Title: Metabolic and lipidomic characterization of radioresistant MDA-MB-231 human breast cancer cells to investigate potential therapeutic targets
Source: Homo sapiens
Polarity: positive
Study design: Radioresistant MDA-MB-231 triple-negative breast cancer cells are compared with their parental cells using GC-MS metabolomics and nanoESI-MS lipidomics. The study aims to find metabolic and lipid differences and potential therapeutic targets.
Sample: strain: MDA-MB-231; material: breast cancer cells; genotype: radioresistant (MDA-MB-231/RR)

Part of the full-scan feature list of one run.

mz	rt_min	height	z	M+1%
592.9	1.05	3.8e4	-	-
800.0	1.05	3.7e4	-	-
584.7	1.05	3.7e4	-	-
506.6	1.06	9.1e4	-	-
1010.6	1.06	4.9e4	-	-
801.0	1.06	8.5e4	-	-
804.2	1.06	5.9e4	1	69
1011.1	1.07	1.1e5	-	-
800.6	1.07	6.6e4	-	-
1013.4	1.07	5.9e4	-	-
818.8	1.07	5.1e4	-	-
758.8	1.07	3.6e4	-	-
803.3	1.07	9.6e4	-	-
1012.4	1.07	8.2e4	1	58
611.2	1.07	4.2e4	-	-
585.3	1.07	5.1e4	-	-
1010.3	1.07	3.8e4	-	-
788.0	1.08	6.0e4	-	-
1036.4	1.08	4.0e4	-	-
507.6	1.08	3.8e4	-	-
803.0	1.08	8.8e4	-	-
819.0	1.08	5.2e4	1	76
608.9	1.08	4.5e4	-	-
595.2	1.08	3.5e4	-	-
610.0	1.08	3.4e4	-	-
1012.0	1.08	9.5e4	-	-
760.6	1.08	9.7e4	-	-
1012.6	1.08	7.8e4	1	53
585.1	1.08	6.2e4	1	52
800.2	1.08	4.5e4	-	-
762.1	1.08	3.9e4	1	42
787.8	1.09	6.9e4	-	-
802.5	1.09	5.6e4	-	-
578.7	1.09	3.8e4	-	-
595.0	1.10	5.0e4	-	-
786.1	1.11	4.5e4	-	-
732.7	1.11	3.5e4	-	-
506.6	1.12	8.4e4	-	-
1012.1	1.12	6.8e4	-	-
585.0	1.12	4.8e4	-	-
608.6	1.12	3.5e4	-	-
802.8	1.12	7.3e4	-	-
593.0	1.13	3.5e4	-	-
802.4	1.13	5.3e4	-	-
732.5	1.13	4.3e4	-	-
800.1	1.13	3.8e4	-	-
1013.0	1.14	3.6e4	-	-
578.6	1.14	3.7e4	-	-
802.5	1.14	7.5e4	-	-
801.8	1.14	5.1e4	-	-
1010.7	1.15	4.2e4	-	-
585.1	1.15	4.2e4	-	-
1013.1	1.16	3.5e4	-	-
1011.2	1.16	7.8e4	-	-
803.4	1.17	6.4e4	-	-
507.6	1.17	3.8e4	-	-
786.5	1.17	7.0e4	-	-
818.7	1.18	4.2e4	-	-
732.7	1.19	3.7e4	-	-
610.6	1.19	3.8e4	-	-
506.6	1.19	6.3e4	-	-
786.1	1.20	4.6e4	-	-
585.2	1.21	5.1e4	-	-
592.6	1.21	3.5e4	-	-
788.9	1.22	3.5e4	-	-
1013.4	1.22	3.8e4	-	-
800.3	1.22	4.2e4	-	-
761.6	1.22	5.2e4	1	45
803.2	1.23	8.9e4	-	-
585.3	1.23	3.9e4	1	46
801.3	1.23	7.1e4	-	-
1010.3	1.23	3.5e4	-	-
761.2	1.23	4.2e4	1	56
819.0	1.23	4.0e4	-	-
611.0	1.23	3.7e4	-	-
789.0	1.24	3.7e4	-	-
1010.5	1.24	4.0e4	-	-
804.3	1.25	4.6e4	-	-
584.9	1.25	4.4e4	-	-
594.7	1.25	3.7e4	-	-
803.4	1.26	7.1e4	-	-
760.7	1.26	7.9e4	-	-
608.7	1.26	3.4e4	-	-
819.4	1.27	4.2e4	1	57
800.1	1.27	3.8e4	-	-
788.7	1.28	3.7e4	-	-
819.1	1.28	5.0e4	-	-
594.7	1.29	4.0e4	-	-
761.3	1.30	4.7e4	-	-
760.5	1.31	8.7e4	1	64
720.4	1.31	3.9e4	-	-
802.6	1.31	8.8e4	-	-
802.1	1.31	6.3e4	-	-
804.3	1.31	6.0e4	-	-
610.7	1.31	4.6e4	1	49
592.9	1.31	3.8e4	-	-
787.0	1.31	8.4e4	-	-
818.8	1.31	5.4e4	-	-
1011.4	1.31	1.2e5	1	70
1012.0	1.31	7.2e4	-	-
506.6	1.31	9.0e4	1	45
1011.7	1.31	8.1e4	-	-
800.9	1.31	6.2e4	-	-
732.5	1.31	5.2e4	1	50
818.2	1.31	3.7e4	-	-
758.8	1.32	4.0e4	1	67
788.2	1.32	4.9e4	-	-
585.1	1.32	5.2e4	-	-
788.4	1.32	4.7e4	-	-
817.2	1.32	4.5e4	-	-
1009.3	1.32	3.5e4	-	-
800.9	1.32	8.1e4	1	80
818.9	1.32	7.1e4	-	-
800.3	1.33	5.2e4	-	-
608.9	1.33	4.0e4	-	-
802.9	1.33	1.0e5	1	57
761.9	1.33	3.9e4	1	57
760.6	1.33	9.2e4	-	-
786.8	1.33	9.7e4	1	56
804.7	1.33	4.3e4	-	-
732.7	1.34	5.0e4	-	-
802.4	1.34	7.5e4	-	-
1013.4	1.34	5.1e4	-	-
608.3	1.34	3.5e4	-	-
1012.7	1.34	6.9e4	-	-
611.0	1.34	4.2e4	1	64
586.1	1.34	3.4e4	1	51
1009.3	1.35	3.5e4	-	-
801.5	1.35	7.7e4	-	-
761.2	1.35	4.4e4	-	-
1013.1	1.35	4.3e4	-	-
720.5	1.35	3.6e4	-	-
804.1	1.35	5.9e4	-	-
1010.8	1.36	7.9e4	-	-
820.2	1.36	3.9e4	1	77
585.1	1.36	6.5e4	-	-
593.0	1.36	3.5e4	-	-
1010.2	1.36	3.7e4	-	-
787.9	1.36	5.4e4	-	-
800.7	1.37	6.9e4	-	-
608.9	1.37	4.5e4	-	-
506.6	1.37	9.8e4	-	-
803.2	1.37	9.8e4	1	45
608.5	1.37	3.7e4	-	-
507.7	1.38	4.4e4	-	-
787.4	1.38	8.2e4	-	-
789.0	1.38	3.7e4	-	-
578.8	1.38	3.6e4	-	-
819.2	1.38	6.7e4	-	-
800.3	1.38	4.8e4	-	-
1011.2	1.38	1.2e5	-	-
802.5	1.38	7.2e4	-	-
612.6	1.38	3.5e4	-	-
760.6	1.39	9.2e4	-	-
786.7	1.39	9.1e4	1	69
1013.3	1.39	4.9e4	-	-
595.1	1.39	4.2e4	1	56
585.5	1.39	4.0e4	-	-
758.5	1.39	3.9e4	-	-
788.1	1.39	5.7e4	1	52
802.2	1.39	6.2e4	-	-
804.3	1.39	6.0e4	-	-
585.2	1.39	5.6e4	-	-
1010.5	1.39	4.6e4	-	-
818.2	1.39	3.9e4	-	-
586.2	1.39	3.6e4	1	58
801.6	1.39	7.1e4	-	-
761.6	1.39	5.3e4	1	49
1012.7	1.40	7.5e4	1	38
819.5	1.40	4.7e4	1	58
761.3	1.40	4.3e4	-	-
759.9	1.40	3.8e4	-	-
803.4	1.40	9.2e4	-	-
761.1	1.40	4.9e4	-	-
611.4	1.40	3.6e4	-	-
594.8	1.40	4.2e4	-	-
820.0	1.40	3.8e4	-	-
1011.5	1.41	1.1e5	1	78
507.7	1.41	4.2e4	1	36
895.9	1.41	3.4e4	1	80
819.1	1.41	5.0e4	1	75
788.6	1.41	4.6e4	-	-
786.1	1.41	3.7e4	-	-
611.1	1.41	4.0e4	-	-
593.2	1.41	3.7e4	-	-
610.6	1.41	3.5e4	-	-
760.6	1.42	6.3e4	1	55
506.7	1.42	4.5e4	-	-
610.7	1.42	3.5e4	-	-
611.1	1.42	4.2e4	-	-
613.0	1.45	6.2e4	-	-
823.3	1.45	4.5e4	-	-
707.5	1.45	3.8e4	-	-
629.2	1.45	3.7e4	-	-
627.3	1.45	3.5e4	-	-
594.0	1.45	3.5e4	-	-
1011.2	1.46	8.2e4	1	85
1011.6	1.46	8.0e4	-	-
786.6	1.46	6.6e4	-	-
800.7	1.46	5.4e4	-	-
